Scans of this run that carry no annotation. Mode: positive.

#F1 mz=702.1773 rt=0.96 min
m/z (Th)	Intensity
161.0209	100
162.0259	7
192.0647	7
234.0375	42
235.0432	4
330.0947	14
418.1110	73
419.1155	17
491.1259	35
492.1340	6

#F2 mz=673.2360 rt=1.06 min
m/z (Th)	Intensity
144.0807	3
146.0601	22
147.0635	3
159.0922	3
188.0706	100
189.0742	13
205.0972	30
206.1006	4

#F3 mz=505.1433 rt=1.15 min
m/z (Th)	Intensity
160.0369	64
325.0852	24
329.1146	11
353.0739	59
385.1006	87
386.1072	11
417.1263	100
418.1295	41
441.0971	28
505.1408	37

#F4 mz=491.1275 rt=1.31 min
m/z (Th)	Intensity
155.1198	25
161.0209	34
251.0739	27
265.0870	37
403.1184	26
418.1106	100
419.1217	26
441.0989	39
464.2553	37
491.1264	74

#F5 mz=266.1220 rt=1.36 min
m/z (Th)	Intensity
84.9606	9
133.0608	9
135.0434	7
136.0618	10
147.0441	54
166.0499	23
179.0316	30
204.1020	100
205.1052	16
220.9089	7

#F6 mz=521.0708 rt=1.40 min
m/z (Th)	Intensity
84.9598	61
132.1019	48
140.0681	100
144.0830	22
214.0150	45
222.9911	58
240.0222	29
241.0020	72
297.1489	35
360.0410	47

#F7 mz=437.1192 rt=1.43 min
m/z (Th)	Intensity
110.0601	13
138.0549	49
139.0389	12
150.0551	9
152.0728	6
166.0499	100
167.0533	8
203.0701	8
208.0603	6
258.0755	7

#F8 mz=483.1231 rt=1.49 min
m/z (Th)	Intensity
102.0925	14
140.0683	25
167.0340	100
168.0400	13
185.0443	20
196.0630	14
212.0583	18
282.1012	19
291.0869	21
338.0863	47

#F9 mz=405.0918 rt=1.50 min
m/z (Th)	Intensity
110.0613	10
138.0549	38
150.0572	12
163.0409	10
166.0500	100
167.0553	9
210.0425	10
247.0714	14
258.0800	13
276.0904	11

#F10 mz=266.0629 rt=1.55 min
m/z (Th)	Intensity
84.9598	23
120.0808	91
135.0415	30
136.0634	17
166.0498	23
176.0733	20
179.0314	100
190.0507	22
247.0712	24
266.0625	100

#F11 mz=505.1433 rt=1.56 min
m/z (Th)	Intensity
160.0392	23
164.0342	27
329.1161	17
340.0804	28
367.0902	49
417.1349	20
423.0870	21
455.1059	100
456.1102	40
505.1415	96

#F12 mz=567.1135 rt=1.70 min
m/z (Th)	Intensity
84.9598	38
163.0389	38
222.0075	100
240.0178	88
316.0488	30
334.0594	12
341.0447	30
359.0549	48
447.0699	14
465.0820	32

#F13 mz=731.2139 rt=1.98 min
m/z (Th)	Intensity
150.0549	11
166.0499	18
178.0498	100
179.0533	9
194.0447	20
196.0603	26
197.0638	2
212.0552	8

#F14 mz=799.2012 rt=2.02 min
m/z (Th)	Intensity
185.0420	85
186.0457	7
191.0552	14
203.0526	18
209.9847	4
231.0475	49
396.0898	15
426.1006	100
427.1038	21
495.0828	6

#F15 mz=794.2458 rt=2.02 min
m/z (Th)	Intensity
166.0499	21
181.0368	11
194.0447	19
196.0603	63
197.0637	7
212.0552	11
224.0553	100
225.0592	13
242.0657	46
243.0690	5

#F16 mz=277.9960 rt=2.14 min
m/z (Th)	Intensity
84.9597	100
86.0964	28
102.9702	22
120.9807	9
192.0630	10
193.0470	4
220.0580	12
240.0177	4
248.0526	23
277.9965	7

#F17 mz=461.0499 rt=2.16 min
m/z (Th)	Intensity
84.9598	100
136.0617	25
166.0499	31
194.0127	24
224.0230	74
240.0179	62
242.0336	44
258.0282	47
277.9967	73
296.0070	59

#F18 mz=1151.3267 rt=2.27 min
m/z (Th)	Intensity
86.0602	30
299.0543	20
314.0651	95
315.0704	18
327.0555	21
329.0653	25
345.0656	13
368.0769	47
430.1132	100
431.1163	31

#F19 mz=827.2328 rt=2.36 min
m/z (Th)	Intensity
97.0261	17
157.0472	19
169.0471	29
185.0420	35
231.0474	32
246.0370	29
379.0873	40
409.0978	100
410.1027	31
440.1163	27

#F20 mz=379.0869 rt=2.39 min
m/z (Th)	Intensity
95.0103	53
96.0182	46
97.0260	59
113.0209	49
125.0209	42
127.0365	41
128.0445	21
141.0522	56
157.0472	49
169.0471	100

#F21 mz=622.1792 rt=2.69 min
m/z (Th)	Intensity
287.0544	100
288.0578	45
299.0540	42
329.0654	34
368.0765	56
369.0799	13
396.0715	87
397.0746	25
440.0973	26
458.1088	37

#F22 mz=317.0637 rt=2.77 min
m/z (Th)	Intensity
85.0294	3
86.0966	3
246.1125	3
272.0913	6
274.0462	3
274.1071	5
285.0389	5
302.0414	15
303.0447	3
317.0653	100

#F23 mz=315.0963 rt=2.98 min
m/z (Th)	Intensity
217.0609	100
218.0450	2
218.0640	15
313.0337	3

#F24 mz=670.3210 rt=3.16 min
m/z (Th)	Intensity
84.0809	34
119.0492	22
120.0573	13
153.1022	29
184.1472	22
265.0856	100
266.0890	22
448.2224	28
503.2669	15
670.3231	49

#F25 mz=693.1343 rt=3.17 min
m/z (Th)	Intensity
299.0600	9
329.0702	9
385.0228	50
386.0254	11
401.0183	33
403.0335	100
404.0363	19
419.0310	10
421.0444	15
469.0440	20

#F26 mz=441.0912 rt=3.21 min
m/z (Th)	Intensity
85.0295	5
87.0561	3
133.0625	6
140.0695	2
161.0210	100
162.0246	8
276.0525	13
313.0703	18
425.0861	21
441.0906	23

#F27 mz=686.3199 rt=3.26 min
m/z (Th)	Intensity
119.0509	23
153.1048	20
155.1205	29
265.0907	100
266.0891	21
448.2234	23
503.2643	61
504.2793	27
521.2757	24
548.2853	26

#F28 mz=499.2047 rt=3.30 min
m/z (Th)	Intensity
81.0704	4
85.0290	10
86.0968	4
123.1182	4
133.1016	4
247.2604	5
287.0582	4
383.1259	5
407.0856	4
499.2044	100

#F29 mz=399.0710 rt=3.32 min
m/z (Th)	Intensity
101.0606	5
129.0560	5
311.0538	45
312.0569	11
337.0325	4
337.0703	94
338.0744	20
377.0248	7
381.0664	6
399.0708	100

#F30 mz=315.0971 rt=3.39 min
m/z (Th)	Intensity
217.0321	3
217.0609	100
218.0644	14
232.9316	2
276.1566	6
315.0971	19

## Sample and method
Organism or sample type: Zea mays
Instrument: Q-Exactive
Study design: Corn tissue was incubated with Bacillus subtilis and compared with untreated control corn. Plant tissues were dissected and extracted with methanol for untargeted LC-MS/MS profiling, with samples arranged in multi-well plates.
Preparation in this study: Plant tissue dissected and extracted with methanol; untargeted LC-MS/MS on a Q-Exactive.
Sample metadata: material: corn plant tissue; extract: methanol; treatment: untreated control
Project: Corn-Bacillus Interaction V
Accession: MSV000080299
